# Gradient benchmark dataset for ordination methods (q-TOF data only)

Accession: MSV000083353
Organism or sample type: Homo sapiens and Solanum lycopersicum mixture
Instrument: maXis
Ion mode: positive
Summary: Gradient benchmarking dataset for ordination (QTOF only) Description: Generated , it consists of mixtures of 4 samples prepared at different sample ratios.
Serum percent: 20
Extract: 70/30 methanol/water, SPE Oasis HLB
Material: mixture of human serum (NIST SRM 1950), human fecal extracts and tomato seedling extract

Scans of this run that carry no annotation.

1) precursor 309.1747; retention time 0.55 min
moz = [86.094, 151.039, 168.053, 173.052, 181.050, 182.051, 187.073, 203.036, 209.043, 214.062, 215.037, 216.041, 220.038, 225.077, 226.078, 231.065, 232.072, 236.084, 242.060, 259.060, 260.069, 263.068, 273.079, 274.043, 275.092, 276.097, 277.101, 301.061]
y = [6, 12, 5, 19, 100, 6, 8, 6, 5, 6, 8, 6, 10, 85, 15, 47, 9, 6, 9, 5, 22, 10, 6, 8, 97, 26, 7, 7]

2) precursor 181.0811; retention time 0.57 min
moz = [91.056, 95.049, 96.058, 97.966, 109.028, 113.032, 117.061, 118.942, 119.044, 120.056, 120.082, 121.071, 121.087, 122.008, 122.056, 123.043, 124.051, 125.053, 125.966, 131.974, 132.957, 135.065, 136.074, 138.069, 142.062, 145.080, 163.066, 176.927]
y = [12, 4, 4, 6, 4, 3, 4, 5, 7, 4, 4, 5, 5, 3, 4, 12, 100, 10, 3, 10, 3, 6, 8, 18, 7, 3, 6, 3]

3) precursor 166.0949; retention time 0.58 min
moz = [80.050, 91.052, 103.053, 104.042, 104.058, 115.053, 118.062, 120.081, 121.060, 121.084]
y = [5, 9, 100, 6, 15, 6, 5, 67, 5, 25]

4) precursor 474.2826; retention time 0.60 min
moz = [128.104, 129.104, 165.053, 181.056, 188.085, 210.095, 222.111, 223.113, 224.123, 227.099, 236.124, 266.865, 293.163, 337.208, 430.191]
y = [4, 5, 11, 5, 4, 4, 100, 16, 6, 4, 5, 5, 5, 8, 5]

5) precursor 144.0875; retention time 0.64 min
moz = [90.049, 91.051, 103.053, 104.056, 115.030, 115.055, 116.058, 117.058, 118.055, 118.073, 126.052, 127.051, 128.050, 142.067]
y = [15, 39, 11, 12, 9, 100, 25, 88, 11, 8, 7, 20, 15, 40]

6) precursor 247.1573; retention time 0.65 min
moz = [103.055, 115.055, 117.068, 118.065, 119.068, 142.061, 143.071, 144.041, 144.080, 145.090, 146.059, 147.061, 155.056, 170.060, 183.045, 185.107, 188.068, 189.067]
y = [3, 5, 4, 51, 5, 4, 19, 5, 29, 3, 100, 8, 3, 15, 2, 4, 29, 3]

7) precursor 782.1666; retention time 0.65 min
moz = [144.080, 145.084, 161.109, 622.029, 623.030]
y = [100, 10, 5, 15, 2]

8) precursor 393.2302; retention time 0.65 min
moz = [127.042, 149.021, 150.074, 153.019, 165.051, 187.020, 191.070, 197.073, 216.107, 218.084, 221.082, 223.060, 224.068, 229.052, 230.076, 253.078, 265.099, 275.062, 287.056, 307.130, 310.151, 326.992, 327.195, 329.960, 348.195, 351.172, 353.182, 377.163]
y = [10, 13, 10, 22, 18, 10, 11, 11, 11, 14, 12, 100, 14, 16, 13, 13, 14, 15, 11, 11, 13, 12, 11, 12, 16, 12, 13, 11]

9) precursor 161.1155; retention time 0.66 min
moz = [89.040, 91.053, 103.053, 104.052, 115.054, 116.058, 117.069, 118.064, 127.052, 128.048, 142.063, 143.073, 144.080, 145.082, 146.062, 155.059]
y = [2, 7, 12, 2, 36, 6, 28, 4, 7, 7, 5, 67, 100, 11, 5, 11]

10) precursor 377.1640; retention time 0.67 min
moz = [82.039, 113.962, 124.050, 125.093, 133.975, 151.983, 159.094, 163.047, 172.086, 190.096, 200.084, 201.093, 216.074, 222.120, 233.163, 243.090, 244.087, 245.092, 247.928, 268.075, 283.118, 297.091, 333.158, 335.147, 335.168, 353.170, 355.186, 359.141]
y = [3, 4, 4, 3, 4, 4, 7, 4, 9, 3, 5, 5, 11, 3, 4, 100, 15, 4, 4, 3, 4, 5, 5, 4, 7, 5, 3, 4]

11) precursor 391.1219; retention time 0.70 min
moz = [91.057, 105.046, 120.082, 121.030, 127.040, 139.039, 149.023, 151.041, 153.020, 165.060, 167.070, 177.056, 178.052, 179.035, 201.047, 205.050, 209.045, 219.070, 223.062, 224.066, 229.046, 247.057, 275.062, 287.053, 303.045, 307.167, 351.192, 373.144]
y = [5, 4, 8, 5, 11, 12, 16, 11, 35, 8, 7, 10, 5, 16, 7, 5, 8, 7, 100, 11, 5, 15, 14, 11, 5, 4, 6, 5]

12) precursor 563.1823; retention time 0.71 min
moz = [107.047, 119.049, 123.045, 139.038, 140.040, 145.064, 147.044, 151.039, 165.053, 167.034, 171.045, 181.046, 189.056, 191.034, 227.071, 231.067, 233.042, 243.067, 245.048, 255.064, 257.043, 267.069, 273.078, 275.053, 285.075, 287.055, 291.082, 409.095]
y = [42, 30, 18, 33, 12, 13, 100, 24, 19, 21, 17, 12, 21, 13, 19, 43, 10, 19, 11, 29, 18, 13, 27, 12, 20, 33, 12, 12]

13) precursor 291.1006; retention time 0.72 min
moz = [93.034, 115.051, 119.048, 120.053, 123.044, 124.050, 137.064, 139.038, 139.994, 140.039, 145.043, 147.045, 148.073, 151.035, 157.082, 161.057, 163.046, 177.053, 179.070, 189.051, 192.964, 203.037, 207.062, 208.065, 227.148, 245.090, 273.105, 289.128]
y = [5, 16, 11, 8, 72, 7, 7, 100, 5, 9, 6, 34, 5, 6, 14, 18, 7, 6, 15, 6, 5, 5, 23, 6, 6, 5, 6, 6]

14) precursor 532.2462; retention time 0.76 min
moz = [89.025, 105.071, 120.086, 150.051, 161.130, 178.140, 202.071, 222.104, 225.067, 231.067, 244.994, 265.087, 275.090, 293.087, 297.109, 319.079, 325.101, 327.079, 335.161, 342.112, 378.026, 419.030, 427.139, 429.105, 458.115, 473.146, 474.150, 475.154]
y = [6, 5, 7, 6, 6, 5, 5, 5, 7, 9, 5, 6, 27, 5, 11, 18, 7, 5, 5, 9, 5, 5, 7, 6, 5, 100, 35, 7]

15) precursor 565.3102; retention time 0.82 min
moz = [107.048, 119.048, 123.042, 139.038, 145.068, 147.045, 148.051, 151.039, 153.024, 161.060, 167.032, 171.044, 189.060, 191.035, 231.068, 243.066, 245.082, 251.057, 255.062, 257.047, 273.075, 275.054, 285.069, 287.051, 299.064, 393.099, 409.093, 410.100]
y = [53, 60, 39, 70, 18, 100, 17, 33, 16, 22, 30, 44, 36, 26, 38, 32, 45, 18, 51, 21, 21, 41, 28, 50, 17, 25, 30, 18]

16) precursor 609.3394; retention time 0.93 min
moz = [126.068, 207.121, 303.054, 339.222, 357.241, 412.952]
y = [14, 12, 100, 16, 17, 16]

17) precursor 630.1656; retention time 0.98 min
moz = [185.042, 200.026, 203.023, 215.030, 219.018, 237.031, 245.037, 289.066, 303.050, 304.056, 323.016, 324.021, 325.035, 331.027, 331.102, 341.003, 347.066, 377.018, 395.031, 401.019, 419.032, 485.039, 487.092, 503.051, 504.051, 505.068, 507.059, 521.055]
y = [7, 7, 5, 5, 15, 12, 6, 7, 89, 12, 6, 28, 23, 6, 100, 5, 6, 21, 44, 7, 21, 6, 7, 9, 5, 5, 5, 6]

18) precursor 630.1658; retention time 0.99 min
moz = [85.013, 143.000, 158.997, 177.001, 185.009, 185.047, 189.006, 201.008, 203.022, 207.013, 219.019, 237.029, 243.021, 245.034, 303.051, 304.055, 324.026, 325.038, 331.102, 332.104, 334.066, 365.080, 377.022, 395.032, 419.030, 485.049, 487.087, 503.050]
y = [5, 5, 5, 7, 11, 8, 5, 26, 14, 5, 27, 13, 5, 9, 95, 16, 16, 20, 100, 7, 6, 9, 29, 17, 11, 11, 10, 12]

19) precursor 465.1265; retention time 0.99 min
moz = [93.072, 160.074, 178.053, 198.971, 280.975, 283.103, 303.050, 304.050, 336.178, 340.995, 359.018, 377.023, 378.032, 395.022, 398.025, 446.326, 447.322]
y = [7, 5, 5, 5, 5, 5, 100, 26, 5, 11, 5, 9, 5, 27, 5, 16, 6]

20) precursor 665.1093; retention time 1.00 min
moz = [234.989, 303.048, 343.128, 359.051, 387.961, 391.978, 392.995, 401.977, 415.989, 416.982, 427.990, 428.994, 442.001, 443.005, 454.001, 519.018, 540.001, 602.023, 622.029, 623.049]
y = [8, 5, 5, 5, 6, 10, 12, 12, 11, 7, 6, 7, 6, 11, 6, 13, 8, 11, 100, 19]

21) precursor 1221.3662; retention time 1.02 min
moz = [129.054, 233.027, 303.051, 304.054, 465.108, 633.138]
y = [5, 3, 100, 14, 11, 11]

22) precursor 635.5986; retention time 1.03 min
moz = [201.004, 219.020, 232.003, 237.029, 261.052, 263.050, 303.043, 324.023, 324.994, 325.031, 331.101, 332.108, 333.103, 340.998, 377.012, 395.030, 396.024, 419.031, 485.036, 487.070, 489.036, 503.045, 539.993, 622.028, 623.083, 631.107, 633.085, 633.144]
y = [4, 7, 4, 10, 4, 4, 15, 11, 4, 7, 58, 7, 4, 8, 8, 19, 4, 4, 5, 6, 5, 8, 4, 40, 5, 4, 7, 100]

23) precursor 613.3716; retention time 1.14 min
moz = [303.051, 304.046]
y = [100, 21]

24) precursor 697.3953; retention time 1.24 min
moz = [93.074, 337.195, 339.225, 602.026, 622.021, 623.034, 679.927]
y = [63, 100, 84, 75, 95, 61, 61]

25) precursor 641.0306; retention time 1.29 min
moz = [337.209, 339.234, 367.150, 455.983, 477.968, 518.000, 519.996, 522.002, 538.015, 539.998, 541.997, 582.012, 583.021, 601.966, 602.023, 603.023, 622.030, 637.972, 638.990]
y = [5, 5, 5, 8, 7, 15, 10, 9, 5, 6, 5, 15, 7, 11, 100, 21, 7, 7, 6]

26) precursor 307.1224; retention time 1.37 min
moz = [123.045, 142.065, 144.097, 167.060, 242.967, 248.098, 257.078, 258.866, 261.057, 261.103, 262.108, 263.110, 295.925]
y = [3, 4, 4, 5, 3, 4, 3, 5, 3, 100, 21, 5, 4]

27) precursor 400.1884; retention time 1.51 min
moz = [115.958, 125.989, 131.976, 133.970, 136.950, 148.961, 151.981, 181.103, 186.959, 221.108, 222.110, 227.924, 247.123, 247.930, 248.122, 269.072, 289.948, 309.953, 313.941, 331.957, 333.951, 339.223, 351.954, 371.962, 374.019, 375.961, 393.968, 397.967]
y = [17, 8, 8, 42, 7, 8, 38, 8, 8, 100, 22, 7, 20, 19, 8, 14, 10, 10, 7, 13, 9, 10, 7, 7, 7, 7, 11, 9]

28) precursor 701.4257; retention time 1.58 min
moz = [115.959, 337.204, 622.020, 644.002]
y = [19, 21, 21, 100]

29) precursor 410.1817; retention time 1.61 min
moz = [103.056, 133.067, 172.077, 195.125, 254.087, 255.086, 259.093, 260.089, 267.090, 272.093, 273.094, 285.103, 286.100, 287.182, 302.104, 317.202, 319.021, 339.226, 340.230, 357.230, 358.233, 374.145, 375.146, 392.095, 392.149, 393.155, 394.159]
y = [13, 13, 11, 12, 30, 13, 13, 12, 20, 62, 26, 86, 21, 14, 14, 15, 10, 43, 13, 38, 15, 31, 13, 14, 100, 36, 13]

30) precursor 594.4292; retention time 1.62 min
moz = [112.074, 157.098, 253.194, 255.210, 436.281, 574.372, 575.367, 576.389, 577.318, 577.394, 578.400]
y = [12, 2, 3, 7, 2, 10, 4, 100, 2, 47, 8]

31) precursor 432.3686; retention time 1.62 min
moz = [112.073, 130.064, 142.117, 156.101, 159.116, 216.121, 255.194, 271.202, 273.121, 273.221, 352.186, 412.336, 413.316, 414.337, 415.344, 416.340]
y = [16, 5, 4, 5, 6, 6, 7, 7, 6, 11, 5, 7, 8, 100, 24, 6]

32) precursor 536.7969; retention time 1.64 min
moz = [84.081, 97.026, 100.075, 107.084, 112.076, 113.079, 124.111, 133.047, 142.121, 145.049, 147.112, 149.098, 157.098, 161.135, 163.059, 163.111, 329.086, 414.335, 415.330, 425.096, 447.238, 480.130, 509.133, 527.763, 528.264, 528.768, 529.259, 529.762]
y = [6, 6, 4, 5, 54, 15, 9, 4, 4, 7, 5, 5, 7, 12, 5, 6, 6, 29, 9, 3, 4, 4, 3, 100, 44, 19, 4, 4]

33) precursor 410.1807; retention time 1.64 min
moz = [111.994, 149.990, 151.980, 157.020, 159.119, 180.098, 243.059, 254.087, 255.066, 259.096, 260.093, 266.088, 267.095, 268.089, 272.090, 273.101, 274.105, 285.102, 286.104, 339.224, 340.232, 357.232, 374.136, 392.151, 393.153, 408.233]
y = [5, 5, 8, 6, 5, 5, 6, 20, 6, 7, 5, 10, 7, 10, 31, 16, 8, 55, 15, 16, 13, 5, 24, 100, 19, 5]

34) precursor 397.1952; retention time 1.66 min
moz = [91.056, 115.959, 117.071, 118.065, 119.066, 130.067, 131.070, 132.077, 133.970, 144.080, 146.096, 162.092, 164.071, 165.070, 172.115, 190.086, 191.089, 235.102, 266.105, 319.198, 323.179, 337.200, 351.171, 352.173, 353.176, 355.198, 393.963]
y = [3, 5, 4, 23, 3, 7, 3, 2, 6, 7, 7, 3, 15, 3, 2, 100, 10, 3, 2, 2, 3, 2, 87, 17, 3, 2, 2]

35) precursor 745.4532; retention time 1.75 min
moz = [562.187, 602.033, 705.991]
y = [42, 100, 50]

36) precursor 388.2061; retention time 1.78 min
moz = [105.072, 107.036, 112.011, 112.082, 122.071, 133.064, 134.071, 137.067, 139.040, 151.038, 161.071, 163.073, 166.046, 173.060, 178.992, 179.075, 190.085, 191.071, 192.072, 208.096, 233.091, 243.097, 250.112, 311.128, 353.149, 354.151, 370.170, 371.156]
y = [7, 3, 3, 5, 3, 42, 8, 7, 4, 6, 3, 5, 3, 4, 3, 7, 5, 100, 9, 3, 9, 3, 5, 10, 20, 5, 4, 7]

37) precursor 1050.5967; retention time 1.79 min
moz = [127.038, 133.051, 145.050, 162.127, 163.063, 223.065, 255.214, 256.214, 273.225, 274.222, 295.104, 325.116, 397.301, 413.326, 414.344, 430.329, 432.346, 433.358, 435.275, 594.388, 622.021, 1003.492, 1032.407, 1032.531, 1033.531, 1034.543, 1035.521, 1048.538]
y = [7, 15, 21, 7, 13, 6, 25, 7, 36, 10, 21, 14, 7, 8, 13, 6, 32, 6, 6, 8, 6, 6, 7, 100, 31, 21, 11, 6]

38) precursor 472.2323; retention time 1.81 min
moz = [99.046, 110.069, 127.041, 139.047, 144.063, 149.062, 160.097, 178.070, 178.098, 179.104, 184.109, 196.108, 197.111, 228.144, 255.067, 303.076, 318.193, 337.016, 337.063, 454.206]
y = [5, 7, 6, 4, 4, 4, 5, 5, 60, 8, 16, 100, 27, 4, 5, 5, 4, 4, 6, 4]

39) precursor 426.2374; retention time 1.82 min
moz = [99.046, 110.032, 152.035, 191.117, 213.073, 216.104, 277.112, 305.143, 313.198, 331.228, 339.222]
y = [77, 56, 56, 66, 54, 100, 58, 72, 85, 56, 85]

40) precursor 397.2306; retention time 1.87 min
moz = [113.962, 115.960, 126.088, 131.974, 133.969, 151.981, 157.066, 157.104, 179.034, 189.963, 195.100, 196.111, 199.097, 212.110, 245.944, 246.915, 247.930, 261.131, 272.129, 273.134, 287.944, 331.171, 331.959, 337.214, 338.208, 339.156, 339.217, 353.179]
y = [5, 6, 2, 3, 10, 5, 2, 3, 4, 2, 3, 2, 3, 6, 3, 2, 3, 2, 100, 12, 2, 2, 3, 4, 2, 2, 3, 2]

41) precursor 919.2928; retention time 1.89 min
moz = [97.026, 167.034, 168.040, 177.054, 178.057, 189.088, 217.091, 227.067, 245.083, 273.073, 291.087, 292.093, 303.049, 304.053, 309.099, 455.151, 465.103]
y = [3, 12, 2, 48, 8, 3, 4, 4, 6, 3, 15, 4, 100, 20, 2, 2, 3]

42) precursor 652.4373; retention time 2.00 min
moz = [85.030, 107.086, 121.064, 146.068, 147.121, 161.132, 164.110, 165.089, 173.140, 178.120, 179.109, 255.213, 256.213, 273.221, 430.330, 435.267, 436.273, 545.350, 546.345, 574.374, 575.377, 592.382, 593.390, 617.383, 622.022, 634.390, 635.375, 635.413]
y = [6, 9, 7, 5, 8, 12, 8, 6, 5, 10, 7, 69, 11, 8, 5, 28, 9, 31, 7, 27, 14, 100, 56, 5, 7, 16, 9, 10]

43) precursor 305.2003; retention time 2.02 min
moz = [93.069, 105.034, 107.049, 107.073, 108.071, 120.079, 121.089, 122.097, 124.075, 125.079, 138.094, 162.090, 164.073, 166.088, 173.118, 180.101, 181.104, 200.141, 230.091, 230.902, 234.131, 245.162]
y = [5, 5, 5, 5, 6, 12, 10, 6, 6, 5, 18, 6, 6, 14, 5, 100, 13, 5, 5, 5, 5, 13]

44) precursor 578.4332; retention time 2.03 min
moz = [114.094, 121.099, 124.110, 127.040, 131.081, 147.120, 153.127, 159.119, 161.134, 173.135, 199.147, 255.164, 255.212, 256.212, 257.221, 261.132, 273.221, 305.156, 349.181, 393.206, 416.360, 435.277, 436.278, 481.261, 560.332, 560.393, 561.398, 576.398]
y = [15, 5, 5, 5, 4, 19, 4, 13, 26, 9, 4, 7, 100, 16, 4, 6, 10, 8, 4, 5, 4, 22, 7, 6, 5, 56, 21, 13]

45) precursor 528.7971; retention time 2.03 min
moz = [109.062, 109.103, 123.115, 124.116, 126.127, 133.059, 135.120, 145.049, 147.119, 159.118, 160.120, 161.131, 162.138, 173.133, 201.164, 255.213, 273.219, 329.084, 399.348, 416.353, 417.353, 436.294, 446.122, 457.207, 457.704, 479.137, 519.764, 520.270]
y = [10, 9, 9, 18, 13, 11, 22, 29, 21, 15, 11, 63, 13, 13, 12, 42, 11, 13, 9, 100, 39, 13, 10, 39, 31, 19, 30, 21]

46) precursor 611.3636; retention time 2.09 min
moz = [124.076, 133.085, 142.088, 166.088, 177.114, 180.102, 195.124, 261.132, 343.170, 344.168, 345.181, 346.185, 349.188, 384.205, 437.239, 468.243, 470.266, 471.217, 471.268, 472.277, 486.260, 487.266, 508.268, 521.253, 608.322, 608.807, 609.322, 609.835]
y = [5, 7, 7, 7, 9, 8, 4, 4, 3, 4, 91, 20, 5, 3, 10, 6, 100, 4, 28, 5, 62, 27, 5, 3, 11, 9, 5, 3]

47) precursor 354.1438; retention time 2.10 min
moz = [183.028, 196.098, 202.114, 209.031, 210.002, 210.037, 211.041, 212.038, 221.108, 222.110, 247.123, 248.130, 253.080, 254.084, 255.080, 279.095, 280.097]
y = [3, 4, 3, 7, 2, 100, 17, 3, 45, 6, 9, 2, 87, 16, 3, 19, 4]

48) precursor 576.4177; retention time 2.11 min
moz = [107.083, 127.040, 131.085, 133.097, 135.118, 140.067, 140.114, 142.121, 147.117, 148.119, 159.116, 161.131, 162.133, 173.135, 217.103, 255.173, 255.212, 256.217, 273.221, 274.228, 339.221, 351.311, 396.332, 397.324, 414.330, 415.330, 435.278, 573.362]
y = [7, 7, 5, 6, 10, 8, 5, 18, 14, 5, 14, 17, 8, 7, 5, 7, 100, 30, 18, 6, 6, 5, 14, 12, 8, 13, 18, 6]

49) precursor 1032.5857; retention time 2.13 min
moz = [145.044, 151.040, 256.221, 273.219, 301.061, 315.143, 319.163, 413.254, 414.338, 571.025, 622.028, 719.538]
y = [69, 55, 76, 77, 53, 62, 60, 76, 88, 51, 100, 54]

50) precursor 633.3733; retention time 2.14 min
moz = [77.053, 89.059, 111.043, 133.086, 136.076, 137.059, 157.084, 166.093, 173.081, 261.134, 305.159, 321.112, 343.161, 344.171, 349.184, 350.196, 355.189, 365.148, 393.208, 417.206, 433.186, 437.235, 477.232, 481.271, 569.316, 630.335, 630.831, 631.320]
y = [21, 22, 18, 38, 18, 28, 23, 18, 18, 25, 63, 26, 39, 30, 57, 21, 24, 19, 53, 18, 19, 64, 24, 44, 18, 26, 100, 34]

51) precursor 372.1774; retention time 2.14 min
moz = [133.077, 148.050, 148.088, 149.054, 176.081, 177.086, 237.118, 247.933, 313.942, 355.964]
y = [3, 71, 17, 6, 100, 7, 2, 2, 3, 3]
